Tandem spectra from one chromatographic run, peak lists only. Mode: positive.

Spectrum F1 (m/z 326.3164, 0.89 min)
strong (>30%): 285.279 286.279
medium (5-30%): 97.099 98.102 103.075 112.120 117.090 123.113 139.112 149.130 187.165 187.925 195.164 209.192 215.198 229.214 265.257 267.267 287.270 303.288 304.289
weak (<5%): 268.266

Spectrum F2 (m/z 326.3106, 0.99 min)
strong (>30%): 285.277
medium (5-30%): 95.086 109.102 117.098 122.103 123.117 125.096 127.143 135.116 137.135 139.112 139.145 149.130 169.028 173.152 174.167 215.196 249.253 252.952 265.256 267.267 268.274 286.283 303.287 306.276
weak (<5%): 97.102 112.082 153.161

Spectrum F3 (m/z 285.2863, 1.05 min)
strong (>30%): 97.104 103.074 109.099 115.077 116.081 117.089 121.097 125.098 131.104 135.117 153.129 159.139 163.148 173.152 174.157 186.972 201.185 202.189 205.190 229.220 247.238
medium (5-30%): 93.070 97.065 137.159 177.165 181.155 188.173 206.206

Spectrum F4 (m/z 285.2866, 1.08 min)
strong (>30%): 103.075 111.080 117.091 125.098 125.131 131.106 139.113 145.123 151.147 153.127 159.140 163.146 167.145 169.155 178.167 191.180 201.186 202.189 229.216 233.202
medium (5-30%): 95.084 97.063 107.085 199.201 216.203 244.966 265.254 265.937

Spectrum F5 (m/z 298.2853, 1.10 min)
strong (>30%): 257.247
medium (5-30%): 95.086 97.102 103.074 105.038 109.103 117.092 125.134 137.133 139.143 163.154 168.922 173.150 181.162 185.098 195.119 196.173 215.201 218.886 219.198 226.950 239.234 249.958 256.907 258.248 259.252 271.942 275.260

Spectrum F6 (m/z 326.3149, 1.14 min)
strong (>30%): 285.276 303.289
medium (5-30%): 95.087 97.099 103.075 139.119 141.162 151.147 153.161 173.166 174.156 177.173 187.166 193.089 213.179 215.199 243.235 249.273 250.259 265.253 267.267 268.274 286.282 287.034 303.253 304.294

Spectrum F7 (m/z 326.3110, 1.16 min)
strong (>30%): 285.278
medium (5-30%): 95.085 103.074 137.133 265.253 267.268 268.269 286.283 287.285 303.290 304.290
weak (<5%): 151.146 187.170 201.181 215.198 249.260

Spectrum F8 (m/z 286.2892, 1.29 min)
strong (>30%): 103.076 117.092 121.101 131.105 137.135 139.112 153.126 163.149 173.153 181.150 187.166 229.224 241.032 247.238 265.248
medium (5-30%): 101.058 111.078 123.113 127.147 129.088 139.147 143.110 143.139 174.157 177.153 222.937 251.131 283.993

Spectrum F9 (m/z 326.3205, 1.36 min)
strong (>30%): 285.280
medium (5-30%): 109.099 123.118 137.129 141.167 169.194 229.214 249.254 267.268 286.280 303.287
weak (<5%): 95.081 111.116 127.145 154.137 159.138 165.163 173.155 178.913 224.895 264.887 268.267 268.292

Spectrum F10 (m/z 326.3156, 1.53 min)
strong (>30%): 285.278
medium (5-30%): 95.085 131.106 141.127 145.120 152.151 153.125 181.154 208.947 209.186 220.028 239.938 243.232 249.260 265.251 267.266 275.891 286.283 303.287
weak (<5%): 124.115 137.131 284.986

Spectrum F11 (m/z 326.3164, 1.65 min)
strong (>30%): 285.277
medium (5-30%): 91.058 97.098 103.077 111.114 123.116 129.090 135.117 137.142 142.123 149.132 151.150 165.158 166.169 187.176 188.168 194.038 210.196 215.201 249.258 267.267 278.758 284.933 286.283 291.080 303.291 304.291

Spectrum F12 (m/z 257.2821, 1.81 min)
strong (>30%): 97.990 131.109 139.112 149.130 157.125 165.900 187.169 195.170 219.209 219.928 227.196 246.050 255.231

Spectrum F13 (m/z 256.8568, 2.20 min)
strong (>30%): 102.091 139.103 145.043 146.051 165.168 173.113 173.153 176.996 187.171 191.014 193.138 202.105 219.209 220.217 224.156 234.944 238.157 243.127 254.956 256.853
medium (5-30%): 229.059 231.937

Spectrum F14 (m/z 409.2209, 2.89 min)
strong (>30%): 247.084
medium (5-30%): 111.011 127.006 129.022 131.039 149.047 157.055 175.064 185.116 219.089 248.088 265.094 363.206
weak (<5%): 151.057 182.105 193.072

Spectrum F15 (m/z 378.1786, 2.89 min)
strong (>30%): 129.000 217.053 218.063 235.061 334.144 335.149
medium (5-30%): 98.990 100.968 114.947 116.965 127.956 130.977 132.959 134.974 142.002 163.009 165.022 171.017 173.023 174.978 189.022 191.033 208.037 232.067 233.059 233.080 236.059 376.166

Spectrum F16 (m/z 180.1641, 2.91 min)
strong (>30%): 107.070 154.074 163.132
medium (5-30%): 101.095 104.029 108.071 113.026 119.054 126.044 128.060 131.037 145.018 145.124 149.049 157.052 163.028 164.135 169.095 175.066
weak (<5%): 110.047 165.140

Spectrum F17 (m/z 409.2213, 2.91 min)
strong (>30%): 247.085 265.095
medium (5-30%): 111.011 113.028 127.004 129.022 131.038 149.049 157.051 175.065 185.117 193.071 201.079 248.087 363.206 365.190
weak (<5%): 147.033 249.081

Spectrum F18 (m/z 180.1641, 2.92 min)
strong (>30%): 107.070 154.073 163.132
medium (5-30%): 98.978 100.992 101.096 102.096 108.071 109.067 110.047 113.027 119.055 126.044 128.058 129.020 132.066 141.063 145.018 147.028 153.065 157.054 160.097 163.025 163.078 164.136 169.095 175.062
weak (<5%): 89.060

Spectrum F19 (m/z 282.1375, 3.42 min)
strong (>30%): 223.093
medium (5-30%): 100.079 153.131 161.095 177.165 191.177 196.990 212.098 215.085 224.096 246.006 279.044
weak (<5%): 241.106

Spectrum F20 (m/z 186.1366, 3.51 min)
strong (>30%): 97.045 97.970 98.035 99.062 127.094 128.095 129.092 131.970 141.086 141.955 143.996 145.103 145.967 146.108 162.007 163.113 164.111 167.111

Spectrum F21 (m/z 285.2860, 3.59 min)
strong (>30%): 95.086 103.074 109.100 111.080 111.112 117.089 121.101 124.122 125.134 137.132 139.143 140.120 143.109 149.132 151.013 163.147 168.979 171.143 171.805 173.158 178.170 187.172 195.175 201.179 205.184 215.198 237.208 248.237

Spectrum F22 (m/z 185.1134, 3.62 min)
strong (>30%): 185.113
medium (5-30%): 97.967 99.062 100.059 117.978 127.092 128.943 135.090 135.122 145.102 157.138 158.001 159.972 162.005 163.117 165.122
weak (<5%): 156.134

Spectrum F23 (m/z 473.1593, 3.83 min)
strong (>30%): 279.055 297.063
medium (5-30%): 105.034 139.004 160.987 179.002 181.007 197.013 215.023 216.024 217.089 229.868 269.071 280.063 280.221 281.220 298.066 301.052 306.910 308.849 315.072 370.043 373.097 375.062 376.889
weak (<5%): 445.170 473.159

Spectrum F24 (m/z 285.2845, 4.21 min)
strong (>30%): 95.085 103.075 109.100 113.980 117.092 118.092 125.094 131.104 135.114 139.114 146.123 151.147 153.124 157.118 163.149 165.165 171.146 177.164 179.001 187.165 215.189 227.028 237.027 238.220 247.245 262.972 265.175 268.268

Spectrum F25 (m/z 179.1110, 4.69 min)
strong (>30%): 107.071 118.076 123.043 161.095
medium (5-30%): 97.993 105.033 106.039 115.976 117.939 137.970 165.043 175.041 177.090

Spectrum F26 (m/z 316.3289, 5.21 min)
strong (>30%): 106.087 142.989 147.119 149.059 191.999 224.147 285.010 313.193

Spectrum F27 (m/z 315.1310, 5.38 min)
strong (>30%): 102.088 105.034 117.070 149.059 167.919 171.972 216.165 235.952 313.166

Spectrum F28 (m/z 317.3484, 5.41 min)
strong (>30%): 105.030 137.975 149.060 150.054 181.015 288.853 298.766 307.848
medium (5-30%): 212.082 298.304

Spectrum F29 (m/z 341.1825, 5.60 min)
strong (>30%): 191.106 325.146
medium (5-30%): 92.058 101.036 105.070 107.083 117.067 119.051 119.087 129.074 133.065 135.080 136.085 145.066 158.074 161.098 163.073 173.096 174.101 181.058 192.108 193.020 197.099 205.117 213.080 234.101 326.147 339.072

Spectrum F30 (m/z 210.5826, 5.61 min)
strong (>30%): 199.069
medium (5-30%): 134.066 161.092 165.060 170.053 172.019 172.089 174.059 175.064 187.074 190.063 193.070 208.073
weak (<5%): 133.066 133.967 145.067 152.021 175.963 183.078 184.064 194.071 206.076 207.029

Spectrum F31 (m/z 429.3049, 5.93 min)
strong (>30%): 141.087 166.926 182.114 196.093 252.099 365.160
medium (5-30%): 284.859 315.178

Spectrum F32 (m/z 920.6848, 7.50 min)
strong (>30%): 250.909 259.927 321.927 433.938 565.972 566.961 677.986 789.992
medium (5-30%): 95.012 166.033 175.989 245.939 247.931 266.933 302.851 330.960 431.931 453.917 453.961 454.943 458.943 472.955 492.947 657.957 675.989 680.000 791.003 875.525

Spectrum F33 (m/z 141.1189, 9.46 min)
strong (>30%): 112.086
medium (5-30%): 98.074 98.959 113.088

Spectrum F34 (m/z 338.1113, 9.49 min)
strong (>30%): 107.960 151.091 158.958 319.279 321.300

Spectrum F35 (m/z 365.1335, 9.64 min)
strong (>30%): 365.133
medium (5-30%): 107.965 129.985 179.094 218.204 221.109 226.948 233.154 238.908 243.093 363.153 363.222
weak (<5%): 158.964

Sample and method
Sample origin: Homo sapiens
MS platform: maXis
Material: skin swab
Study: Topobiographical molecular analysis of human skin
